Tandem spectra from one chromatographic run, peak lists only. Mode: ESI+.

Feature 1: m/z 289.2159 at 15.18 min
56.9431 (41), 81.0910 (44), 85.0210 (32), 95.1190 (60), 98.9610 (55), 109.1121 (35), 121.0500 (49), 123.1421 (38), 149.1751 (40), 161.0680 (36), 187.1211 (36), 229.2300 (71), 247.2300 (42), 271.1500 (100)

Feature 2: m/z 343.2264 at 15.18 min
56.9910 (46), 73.0450 (26), 91.0210 (23), 105.1030 (28), 137.1570 (33), 149.0540 (23), 163.0400 (60), 187.1450 (100), 231.0990 (33), 269.1641 (17), 282.2430 (42), 283.1550 (19), 287.0891 (33), 325.2770 (26)

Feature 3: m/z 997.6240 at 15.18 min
104.1411 (95), 184.0740 (68), 461.2061 (15), 470.1620 (17), 482.8971 (14), 483.5100 (14), 502.6920 (26), 520.1860 (100), 520.5190 (41), 560.0540 (13), 590.4690 (16), 784.4750 (13), 785.2140 (13), 894.5610 (23)

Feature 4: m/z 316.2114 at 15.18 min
56.9670 (15), 85.0900 (10), 91.1011 (11), 102.0971 (33), 117.0380 (27), 118.0090 (14), 121.0800 (11), 123.0920 (22), 140.1470 (8), 159.0180 (11), 176.0070 (21), 183.9030 (8), 216.1150 (100), 260.1461 (12)

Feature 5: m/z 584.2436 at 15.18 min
102.0741 (40), 104.1130 (100), 184.1050 (38), 267.9870 (41), 293.9280 (24), 324.1020 (16), 327.0030 (35), 345.1090 (88), 371.0510 (27), 448.3290 (50), 461.1730 (18), 481.1460 (20), 510.1541 (18), 554.2630 (31)

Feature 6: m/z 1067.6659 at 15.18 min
124.9571 (5), 184.0480 (100), 483.1660 (7), 484.1570 (4), 484.4680 (6), 502.3660 (7), 520.2870 (27), 548.3741 (7), 1067.6700 (4)

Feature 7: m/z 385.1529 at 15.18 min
72.9610 (22), 90.9520 (31), 148.9490 (22), 166.9420 (22), 221.0040 (26), 223.0380 (30), 225.0520 (55), 226.1490 (28), 227.0800 (100), 239.0491 (22), 241.0830 (33), 299.0440 (19), 300.9651 (32), 331.1501 (51)

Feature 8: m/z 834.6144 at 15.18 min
71.0560 (30), 85.1031 (22), 87.0791 (20), 89.1050 (96), 133.1711 (100), 184.0051 (69), 355.0850 (19), 461.0550 (12), 483.2480 (47), 529.2141 (12), 532.2450 (14), 542.2690 (18), 594.3260 (17), 807.3110 (14)

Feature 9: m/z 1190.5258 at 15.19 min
202.8610 (17), 206.0630 (12), 261.9980 (40), 483.2430 (100), 497.3060 (12), 542.1440 (22), 542.5250 (14), 635.2630 (71), 679.2411 (14), 735.2560 (12), 912.3370 (12), 1015.5031 (57), 1051.4180 (11), 1059.7111 (10)

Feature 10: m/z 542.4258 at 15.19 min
104.9130 (3), 147.0540 (30), 359.4261 (4), 439.4030 (5), 483.0710 (95), 483.5680 (100)

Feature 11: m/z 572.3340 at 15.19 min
86.1071 (5), 104.1230 (20), 105.1271 (7), 184.0000 (100), 185.0480 (9), 186.0770 (7), 554.2911 (5), 572.3340 (19)

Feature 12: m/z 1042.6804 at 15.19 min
105.1111 (17), 184.0630 (100), 185.0120 (23), 186.0300 (13), 483.0840 (4), 484.2841 (4), 502.3120 (5), 503.3600 (12), 504.3210 (13), 505.2730 (5), 520.3810 (24), 521.3701 (60), 522.3820 (58), 523.4301 (27)

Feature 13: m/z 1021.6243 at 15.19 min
104.1180 (100), 184.1330 (88), 185.2371 (9), 436.3200 (7), 461.0540 (9), 483.1730 (9), 502.4320 (19), 503.4060 (8), 504.6790 (8), 520.3080 (100), 521.2830 (94), 521.7170 (12), 593.1410 (10), 597.3790 (8)

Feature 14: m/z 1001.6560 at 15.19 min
86.0690 (7), 104.1011 (73), 184.0441 (100), 464.3730 (15), 482.3940 (63), 502.3820 (10), 520.4150 (54)

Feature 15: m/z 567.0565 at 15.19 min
86.0161 (9), 104.1291 (54), 105.0930 (11), 146.9440 (9), 183.9951 (6), 426.1830 (3), 507.2080 (12), 508.2501 (100)

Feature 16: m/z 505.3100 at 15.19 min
86.0970 (8), 89.0590 (7), 104.1391 (64), 105.1060 (18), 121.0201 (5), 133.0820 (5), 146.9380 (7), 291.1480 (5), 361.2180 (6), 362.2761 (5), 445.1740 (10), 445.5080 (7), 446.2780 (100), 505.3120 (53)

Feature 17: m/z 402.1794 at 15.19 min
56.9891 (29), 89.0650 (67), 121.0520 (64), 122.0761 (39), 133.0410 (50), 221.1290 (34), 223.1440 (44), 225.0780 (63), 226.1260 (28), 227.0060 (100), 239.0670 (28), 241.0240 (54), 297.0670 (65), 300.8370 (21)

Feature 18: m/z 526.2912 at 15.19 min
67.0211 (4), 71.0521 (3), 81.1030 (4), 89.1030 (5), 93.0670 (4), 95.0830 (5), 104.0750 (9), 119.0430 (4), 133.0551 (6), 176.9350 (4), 184.0141 (12), 387.3661 (100), 469.3481 (4)

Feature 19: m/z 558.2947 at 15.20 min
71.0840 (7), 86.0340 (14), 87.1021 (8), 89.0080 (8), 103.0261 (17), 104.0960 (100), 105.1301 (16), 133.1060 (9), 164.9920 (10), 184.0471 (7), 291.2310 (11), 359.0760 (9), 485.3310 (7), 501.1581 (54)

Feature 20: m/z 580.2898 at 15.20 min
104.0191 (15), 111.0100 (7), 119.0220 (5), 133.0401 (100), 162.0951 (7), 184.0340 (14), 279.1451 (26), 410.0891 (4), 411.2550 (10), 429.2320 (6), 521.2210 (4), 521.5391 (7), 524.2401 (5), 544.4781 (3)

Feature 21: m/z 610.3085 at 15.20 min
104.1240 (53), 105.1240 (14), 119.0721 (9), 184.0660 (9), 238.9510 (10), 285.0910 (8), 299.0220 (10), 355.1711 (32), 356.1100 (49), 483.1410 (8), 483.4860 (9), 484.3480 (100), 543.3701 (62), 593.3340 (8)

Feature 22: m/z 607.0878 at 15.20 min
85.0641 (100), 86.1050 (3), 101.0200 (3), 128.0430 (42), 184.0140 (10), 291.0850 (3)

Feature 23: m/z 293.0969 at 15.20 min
56.9530 (10), 81.0400 (16), 95.0760 (19), 101.0940 (38), 109.0890 (15), 122.9700 (100), 135.0890 (17), 137.0830 (10), 149.0100 (34), 197.1380 (22), 201.1360 (29), 237.0820 (13), 257.1840 (51), 275.2700 (26)

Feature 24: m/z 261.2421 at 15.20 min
56.9521 (100), 70.9980 (10), 85.0660 (10), 121.0900 (17), 131.0291 (10), 145.0680 (11), 148.9820 (42), 159.0730 (11), 163.1500 (15), 187.0350 (10), 201.1801 (9), 205.0070 (39), 219.0101 (16), 243.2381 (10)

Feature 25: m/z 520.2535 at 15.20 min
95.9220 (3), 100.0810 (4), 105.8891 (91), 125.9320 (18), 164.1950 (4), 199.1770 (5), 240.1730 (6), 258.1211 (79), 337.3190 (86), 443.2880 (33), 502.4410 (100)

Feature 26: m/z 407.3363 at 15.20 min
57.0141 (37), 69.0451 (10), 70.9840 (38), 85.0660 (28), 89.0461 (100), 95.1210 (11), 123.1430 (11), 133.0901 (66), 149.0110 (23), 151.0740 (12), 177.1600 (15), 239.2450 (29), 351.2470 (23), 389.4230 (20)

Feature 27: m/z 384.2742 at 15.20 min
56.9230 (30), 72.9690 (19), 84.9921 (15), 102.0981 (29), 117.1370 (22), 119.0590 (17), 121.0090 (19), 165.0190 (26), 202.0650 (21), 223.1290 (86), 328.1441 (15), 349.1810 (100), 366.3391 (22), 367.0510 (17)

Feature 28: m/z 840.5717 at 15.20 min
104.0021 (83), 122.9060 (35), 125.0650 (23), 183.7830 (26), 184.1220 (50), 315.3021 (26), 483.3161 (98), 516.3630 (25), 542.3720 (100), 621.0820 (24), 704.4841 (23), 736.5580 (29), 754.3380 (20), 817.5360 (34)

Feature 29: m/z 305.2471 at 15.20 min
54.9890 (4), 69.0321 (44), 111.1031 (100), 112.9880 (4), 199.1740 (8)

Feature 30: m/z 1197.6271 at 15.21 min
146.8750 (8), 337.3101 (3), 483.3310 (100), 542.2911 (59)

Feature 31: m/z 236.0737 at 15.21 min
57.0470 (48), 57.9420 (17), 58.9250 (6), 76.9560 (12), 95.0751 (44), 103.9391 (7), 105.0391 (10), 134.9431 (6), 141.0201 (65), 178.9900 (16), 180.0600 (33), 218.0781 (7), 219.0950 (100), 221.1290 (6)

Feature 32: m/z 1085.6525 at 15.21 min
86.1060 (10), 104.1390 (99), 146.9900 (13), 337.1880 (5), 361.3650 (4), 483.2570 (100), 507.3070 (99), 508.0531 (4), 542.1331 (5), 542.4880 (20), 566.3610 (28)

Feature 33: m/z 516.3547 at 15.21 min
86.1141 (11), 102.0930 (18), 103.0080 (33), 104.1171 (64), 119.1430 (6), 121.0730 (6), 133.0760 (7), 146.9921 (12), 165.0441 (6), 183.9720 (14), 247.1980 (10), 291.2280 (11), 315.2050 (8), 457.3040 (100)

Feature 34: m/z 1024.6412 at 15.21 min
86.0320 (24), 105.0550 (19), 146.9720 (24), 338.2251 (6), 439.3210 (7), 445.2801 (89), 446.2310 (58), 483.2071 (100), 483.7241 (11), 484.3040 (72), 504.3140 (27), 505.3450 (32), 542.3760 (42), 543.3450 (19)

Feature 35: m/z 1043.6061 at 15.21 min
104.0620 (100), 105.1090 (28), 184.0760 (94), 185.0511 (36), 186.0830 (25), 483.2340 (49), 504.3231 (23), 520.3391 (15), 521.3541 (47), 522.3380 (39), 522.6721 (26), 523.3940 (48), 542.0960 (15), 542.4020 (25)

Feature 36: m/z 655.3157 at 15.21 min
82.9740 (8), 175.0800 (3), 181.0551 (9), 227.0000 (6), 257.1180 (4), 283.0551 (9), 313.0870 (36), 369.2050 (39), 487.1341 (18), 543.2830 (100), 599.2670 (90)

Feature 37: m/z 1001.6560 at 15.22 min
86.1111 (7), 104.1281 (97), 105.0900 (18), 184.0750 (100), 184.9550 (17), 465.4020 (8), 482.4200 (33), 483.2580 (30), 483.8230 (6), 484.3370 (21), 520.4550 (27), 521.3521 (20), 522.2100 (28), 608.3640 (8)

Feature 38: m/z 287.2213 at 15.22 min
54.9540 (8), 57.0090 (12), 68.9421 (39), 83.0100 (10), 99.1080 (24), 109.1150 (9), 111.1500 (46), 124.9470 (8), 147.0880 (8), 180.0390 (100), 181.0260 (60), 201.1810 (9), 213.0791 (9), 269.1331 (31)

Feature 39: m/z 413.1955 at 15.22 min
67.0010 (7), 68.9771 (12), 71.0390 (9), 83.0571 (9), 85.0580 (6), 95.0360 (9), 111.0370 (16), 119.0471 (11), 123.0380 (7), 129.0330 (48), 133.0441 (100), 135.0110 (15), 199.1010 (6), 279.0171 (12)

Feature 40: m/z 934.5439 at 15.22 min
103.9700 (62), 184.0590 (100), 218.1470 (15), 255.1160 (16), 483.2070 (19), 515.2160 (17), 544.2330 (16), 563.0911 (16), 605.9070 (20), 641.3151 (17), 733.5870 (15), 843.4700 (26), 873.6740 (22), 900.2170 (15)

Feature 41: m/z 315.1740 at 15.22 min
54.9640 (15), 56.9500 (16), 71.0680 (13), 81.0201 (15), 88.9881 (21), 91.0151 (45), 92.1130 (15), 117.0611 (100), 121.0441 (59), 139.0361 (43), 148.9881 (19), 187.0571 (10), 203.0701 (37), 226.1160 (10)

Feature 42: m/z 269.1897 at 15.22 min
54.9261 (31), 56.9760 (16), 69.0171 (14), 81.0731 (12), 83.0711 (10), 85.1160 (6), 95.1180 (14), 97.1190 (10), 99.0340 (100), 109.0601 (9), 123.0680 (7), 171.0560 (6), 213.1021 (8), 227.0580 (7)

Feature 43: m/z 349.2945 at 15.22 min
56.9101 (100), 70.9850 (99), 81.0210 (27), 83.0780 (28), 85.0270 (84), 88.9800 (49), 94.9580 (35), 123.1580 (32), 147.0551 (69), 149.0211 (42), 164.9610 (42), 261.0930 (24), 293.1570 (94), 331.2710 (56)

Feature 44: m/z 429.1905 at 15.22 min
72.9701 (20), 91.0141 (18), 98.9970 (31), 103.0360 (15), 119.0810 (12), 133.0730 (100), 148.9660 (18), 166.9940 (15), 203.1701 (24), 204.1470 (27), 205.0240 (15), 341.0610 (15), 358.9850 (80), 394.3340 (13)

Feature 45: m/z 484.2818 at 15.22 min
80.9850 (8), 104.1141 (82), 105.0971 (32), 123.1030 (12), 147.0031 (87), 147.9620 (10), 184.1290 (100), 185.1250 (45), 186.0950 (33), 202.0820 (10), 285.3030 (8), 338.3101 (56), 440.3080 (15), 466.3780 (24)

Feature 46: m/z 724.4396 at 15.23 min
86.0690 (7), 89.0300 (4), 104.0850 (18), 125.0210 (4), 133.0830 (5), 184.1040 (100), 222.0231 (6), 483.2810 (26), 542.3260 (12)

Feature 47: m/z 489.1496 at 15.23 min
94.9600 (2), 105.0360 (25), 123.0370 (12), 149.0901 (2), 388.3660 (2), 389.3091 (5), 393.0220 (2), 400.9530 (3), 411.1490 (17), 418.5080 (2), 419.0340 (5), 471.1650 (3), 471.5221 (2), 489.1480 (100)

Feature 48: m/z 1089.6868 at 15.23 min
86.0920 (8), 125.0030 (4), 147.0210 (4), 184.1060 (100), 483.1980 (6), 502.3680 (11), 520.4080 (43), 542.3240 (3), 552.3561 (10), 570.3380 (49)

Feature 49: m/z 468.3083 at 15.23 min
56.9690 (15), 71.0021 (19), 83.0401 (8), 85.0571 (19), 89.0490 (96), 104.0790 (19), 133.1171 (100), 177.0370 (31), 183.9980 (29), 195.1120 (15), 239.1850 (10), 283.1780 (91), 451.4520 (8)

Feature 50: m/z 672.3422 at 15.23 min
104.1011 (8), 109.0720 (7), 115.0221 (6), 124.9710 (7), 133.1410 (15), 150.9810 (24), 167.9861 (100), 184.1281 (61), 369.1880 (11), 543.2510 (29), 581.1670 (9), 599.3450 (48), 637.2850 (31), 655.3411 (36)

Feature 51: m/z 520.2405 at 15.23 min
86.9250 (7), 103.9300 (6), 105.0540 (100), 105.9400 (30), 126.0040 (4), 258.1310 (18), 337.3500 (20), 443.3180 (7), 502.3650 (11)

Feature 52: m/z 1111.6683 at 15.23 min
146.8421 (13), 409.2610 (7), 483.2390 (100), 484.1460 (5), 533.2590 (95), 534.0331 (4), 542.3671 (32), 592.3151 (26)

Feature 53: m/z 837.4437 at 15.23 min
86.0230 (15), 95.1091 (12), 104.0691 (89), 125.0361 (11), 146.9440 (14), 184.1540 (13), 483.2751 (100), 502.3220 (18), 521.2780 (13), 542.3921 (12), 577.0370 (16), 654.3230 (10), 791.3231 (9), 837.4410 (10)

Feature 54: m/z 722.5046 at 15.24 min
71.0040 (14), 87.0660 (32), 89.0170 (100), 121.0771 (20), 133.0980 (90), 149.0531 (18), 177.0640 (28), 184.0260 (40), 191.0910 (12), 193.0831 (13), 247.1450 (47), 291.1351 (51), 483.2650 (20), 542.2710 (15)

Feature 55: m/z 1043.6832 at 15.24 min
85.9540 (16), 104.1200 (100), 105.0611 (24), 184.0600 (70), 185.0260 (27), 186.0591 (23), 483.3091 (32), 503.2990 (13), 504.3070 (15), 521.4310 (38), 522.3470 (54), 523.3060 (27), 524.3311 (14), 542.3541 (16)

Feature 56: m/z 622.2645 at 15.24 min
86.0471 (13), 104.0490 (100), 184.1910 (30), 281.9561 (23), 299.9841 (7), 337.2690 (11), 392.9620 (11), 393.3070 (7), 510.1400 (12), 517.1691 (15), 520.2921 (11), 565.1870 (7), 566.2341 (58), 576.3260 (38)

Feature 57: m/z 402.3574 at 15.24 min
85.0350 (10), 91.0760 (7), 99.0390 (100), 149.0291 (12), 167.0470 (11), 221.1030 (27), 225.0381 (58), 226.9361 (7), 239.0000 (38), 283.2631 (45), 295.1610 (33), 299.1000 (19), 313.1211 (13), 343.1880 (3)

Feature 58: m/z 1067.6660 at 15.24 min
86.1081 (6), 104.1220 (68), 105.1441 (6), 124.8970 (4), 184.0701 (100), 185.0670 (8), 483.3010 (4), 502.4680 (5), 503.4520 (6), 520.2451 (19), 521.2870 (21), 548.4001 (5), 549.2360 (9), 577.3231 (10)

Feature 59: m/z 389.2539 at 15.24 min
56.9631 (60), 67.0110 (26), 78.9970 (23), 91.0731 (33), 93.0430 (25), 95.0170 (29), 102.1100 (19), 103.0640 (100), 105.0360 (22), 119.1031 (41), 123.1510 (30), 133.0560 (22), 156.9720 (42), 202.1030 (23)

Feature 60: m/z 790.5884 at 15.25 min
70.9850 (8), 85.1120 (13), 89.0470 (30), 104.0841 (17), 133.0840 (35), 134.0960 (6), 176.9770 (7), 184.0350 (100), 185.0620 (11), 297.3011 (4), 608.5230 (20), 631.5620 (4), 763.4280 (4), 773.2140 (5)

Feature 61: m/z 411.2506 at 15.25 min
57.0010 (12), 89.0721 (20), 95.0920 (12), 109.1031 (12), 111.1451 (11), 121.0190 (10), 133.0930 (25), 168.9760 (17), 231.0890 (9), 243.2940 (9), 299.3480 (100), 326.9270 (10), 337.3121 (9), 369.0440 (10)

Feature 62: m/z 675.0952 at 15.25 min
71.9820 (6), 89.0761 (8), 117.0481 (14), 137.0040 (100), 201.8820 (8), 225.1840 (6), 369.9950 (7), 383.0040 (12), 508.7600 (13), 531.9670 (11), 551.1000 (19), 563.4830 (7), 615.9700 (6), 619.4100 (6)

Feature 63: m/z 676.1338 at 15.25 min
69.9891 (19), 119.0800 (3), 137.1000 (26), 152.1220 (12), 154.0491 (100), 162.0691 (4), 163.0511 (21), 180.1151 (67), 198.1130 (40), 574.0200 (7)

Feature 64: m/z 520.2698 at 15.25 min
85.9410 (7), 86.9370 (26), 97.9820 (4), 100.0400 (4), 105.9390 (100), 181.7820 (3), 183.9330 (59), 199.0970 (4), 240.2040 (5), 258.1290 (62), 337.3580 (70), 443.2461 (26), 502.3840 (19)

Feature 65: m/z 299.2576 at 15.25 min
55.0330 (21), 57.0171 (100), 69.0161 (40), 71.0770 (32), 81.0360 (39), 83.0610 (27), 85.0010 (34), 95.0790 (36), 97.1170 (41), 102.1310 (21), 123.1120 (58), 143.0970 (21), 216.1980 (28), 282.1711 (42)

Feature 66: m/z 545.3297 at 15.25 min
104.1261 (84), 105.1210 (23), 184.0480 (100), 185.0760 (25), 485.2630 (5), 486.2690 (19), 527.4031 (16)

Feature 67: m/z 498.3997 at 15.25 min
57.0080 (17), 71.0530 (22), 85.0780 (23), 89.0420 (90), 104.0881 (100), 105.0250 (30), 123.1280 (20), 177.1230 (30), 184.1300 (86), 185.0440 (48), 186.0451 (29), 243.2270 (17), 445.4200 (18), 480.2480 (26)

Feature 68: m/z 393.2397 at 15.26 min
57.0091 (21), 70.9410 (20), 83.0780 (7), 89.0031 (14), 95.0881 (7), 103.0920 (14), 112.9710 (26), 121.0020 (6), 133.0701 (13), 148.9431 (7), 150.9590 (6), 168.9971 (100), 281.1261 (7), 337.1411 (24)

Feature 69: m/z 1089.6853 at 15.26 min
86.0520 (7), 104.0841 (89), 105.0741 (14), 184.0521 (100), 185.0220 (18), 186.0350 (8), 504.4660 (6), 520.4420 (23), 521.3810 (22), 522.4090 (15), 553.3411 (10), 570.3410 (11), 571.4200 (14), 572.3190 (16)

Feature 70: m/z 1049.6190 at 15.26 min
104.0350 (100), 184.0400 (62), 261.8380 (11), 325.3630 (23), 471.1641 (18), 483.2980 (68), 502.4720 (19), 520.4380 (54), 530.3671 (24), 539.5740 (10), 658.2151 (10), 858.4380 (13), 989.6810 (11), 990.8221 (10)

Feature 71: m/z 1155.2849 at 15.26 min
104.0380 (100), 202.8870 (37), 262.0450 (61), 483.1390 (38), 483.4690 (20), 484.2360 (18), 497.1140 (31), 542.1640 (19), 621.1360 (18), 636.1660 (33), 636.5070 (15), 680.0910 (16), 724.3190 (19), 1016.6150 (16)

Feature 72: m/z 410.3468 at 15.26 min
71.0830 (51), 85.0970 (54), 89.0161 (93), 95.0431 (12), 133.1050 (100), 177.0880 (28), 195.2080 (30), 228.8650 (22), 230.0150 (13), 239.0771 (21), 270.8510 (14), 374.2940 (14), 392.2570 (21), 393.2671 (22)

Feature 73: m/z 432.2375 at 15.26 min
56.9660 (5), 69.0030 (5), 71.0260 (11), 85.0960 (12), 98.9830 (19), 119.1021 (100), 120.1240 (38), 135.0410 (29), 136.0130 (15), 149.0361 (15), 209.0330 (5), 299.3260 (9), 377.1460 (7), 415.1591 (8)

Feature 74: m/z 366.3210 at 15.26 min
56.9711 (100), 59.0040 (17), 81.0760 (10), 85.0220 (61), 89.0480 (31), 101.0851 (13), 114.9610 (10), 123.1120 (19), 133.0740 (17), 150.9720 (13), 157.0731 (16), 202.0380 (17), 348.3690 (12), 349.2710 (13)

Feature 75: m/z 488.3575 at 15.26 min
74.0780 (34), 87.0330 (12), 89.0751 (17), 95.0751 (13), 119.0881 (38), 120.9440 (27), 133.0290 (20), 135.0331 (16), 165.0891 (16), 197.1430 (20), 227.0811 (12), 271.1310 (15), 348.2020 (31), 388.1860 (100)

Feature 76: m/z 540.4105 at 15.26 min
72.9110 (20), 86.9770 (46), 89.0490 (34), 100.0720 (21), 104.0551 (100), 133.1550 (72), 176.8940 (23), 184.0560 (23), 301.0831 (21), 479.1790 (53), 481.2290 (57), 487.5820 (28), 497.0430 (19), 540.4130 (71)

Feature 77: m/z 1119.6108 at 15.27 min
86.0820 (7), 147.0050 (5), 262.0430 (5), 337.2121 (3), 483.2510 (100), 483.7021 (11), 542.2941 (63), 913.3540 (4)

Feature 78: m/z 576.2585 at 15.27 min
86.0851 (23), 104.0210 (100), 119.1330 (8), 123.0220 (7), 133.0361 (9), 184.0740 (32), 284.0180 (27), 316.0940 (10), 339.0490 (12), 395.1100 (17), 490.0430 (8), 519.2191 (17), 522.2421 (34), 522.7581 (7)

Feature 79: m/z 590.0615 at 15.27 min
71.0800 (26), 85.0991 (17), 89.1031 (100), 104.0931 (16), 121.1131 (26), 130.0950 (81), 133.1171 (98), 165.0750 (28), 177.0741 (27), 247.1940 (45), 291.2690 (82), 447.2390 (18), 531.2900 (19), 573.5280 (21)

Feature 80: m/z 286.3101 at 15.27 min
54.9110 (14), 56.9790 (39), 58.0591 (8), 68.9020 (34), 70.9960 (16), 83.1030 (33), 85.0451 (19), 97.0561 (31), 111.0980 (14), 201.0790 (18), 240.1100 (12), 268.2661 (100), 269.2360 (7), 269.9821 (5)

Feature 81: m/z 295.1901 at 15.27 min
56.9700 (7), 91.0161 (23), 225.0271 (100), 226.9901 (17)

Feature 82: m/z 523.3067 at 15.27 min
60.0220 (3), 86.1111 (9), 104.0680 (100), 105.0820 (49), 106.1261 (18), 184.0370 (91), 185.0820 (53), 186.0941 (62), 187.0820 (13), 505.3781 (29)

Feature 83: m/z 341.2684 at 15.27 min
54.9580 (16), 69.0630 (14), 72.9911 (56), 81.0790 (11), 82.9921 (12), 85.0561 (100), 90.9341 (55), 95.0741 (11), 97.0820 (12), 99.0210 (66), 109.0411 (10), 285.1180 (10), 323.2321 (12), 324.9731 (18)

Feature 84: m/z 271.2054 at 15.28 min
56.9670 (74), 68.9960 (41), 81.0380 (53), 93.0951 (39), 95.0930 (78), 97.0531 (35), 109.0780 (55), 121.0810 (100), 142.0600 (40), 187.0421 (43), 215.2040 (57), 225.1890 (61), 229.1260 (55), 253.2890 (34)

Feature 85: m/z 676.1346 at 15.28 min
70.0250 (26), 137.0920 (35), 138.0910 (32), 154.1680 (100), 155.0981 (64), 180.0320 (46), 181.0260 (43), 184.0441 (26), 198.1080 (28), 199.0690 (36), 426.7100 (33), 468.8720 (38), 510.9320 (46), 553.1040 (34)

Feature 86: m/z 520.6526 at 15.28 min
184.2030 (100), 185.0230 (43), 258.1461 (4), 338.3540 (5), 503.4190 (24)

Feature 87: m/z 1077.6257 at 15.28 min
86.0550 (33), 104.0230 (100), 345.7000 (32), 467.3151 (43), 499.0720 (82), 542.0410 (30), 542.5800 (25), 558.4180 (80), 576.4271 (30), 617.7900 (29), 644.1400 (46), 649.5130 (28), 721.4171 (39), 800.5621 (27)

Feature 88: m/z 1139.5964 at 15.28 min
104.0891 (100), 184.0671 (47), 377.3320 (27), 483.3100 (89), 502.3170 (32), 505.3651 (16), 516.2090 (17), 521.3550 (21), 542.2280 (27), 570.6040 (15), 640.3671 (16), 652.4750 (19), 890.3820 (15), 990.7400 (16)

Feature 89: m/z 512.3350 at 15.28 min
57.0211 (26), 71.0051 (45), 83.0340 (13), 85.1151 (42), 88.9850 (93), 104.0841 (38), 133.0240 (100), 177.1550 (30), 184.0390 (37), 239.1741 (23), 242.2520 (15), 283.2080 (10), 327.2550 (42), 495.4420 (17)

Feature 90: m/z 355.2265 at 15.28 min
56.9790 (18), 66.9550 (11), 73.0260 (46), 91.0340 (69), 95.0750 (13), 121.0080 (19), 177.1250 (100), 191.1221 (100), 199.1130 (10), 249.1781 (10), 255.1790 (21), 269.1160 (11), 284.9980 (100), 299.2170 (68)

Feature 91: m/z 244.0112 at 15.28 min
54.9981 (70), 57.0101 (17), 57.9560 (10), 73.0120 (28), 83.1130 (100), 84.9920 (11), 102.0370 (7), 111.9930 (10), 129.9740 (8), 159.9480 (25), 173.1910 (8), 188.0340 (10), 216.2070 (14), 226.2211 (17)

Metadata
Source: Homo sapiens
Instrument: Orbitrap Eclipse
Material: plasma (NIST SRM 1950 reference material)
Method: MS/MS in quadrupole linear ion trap
Data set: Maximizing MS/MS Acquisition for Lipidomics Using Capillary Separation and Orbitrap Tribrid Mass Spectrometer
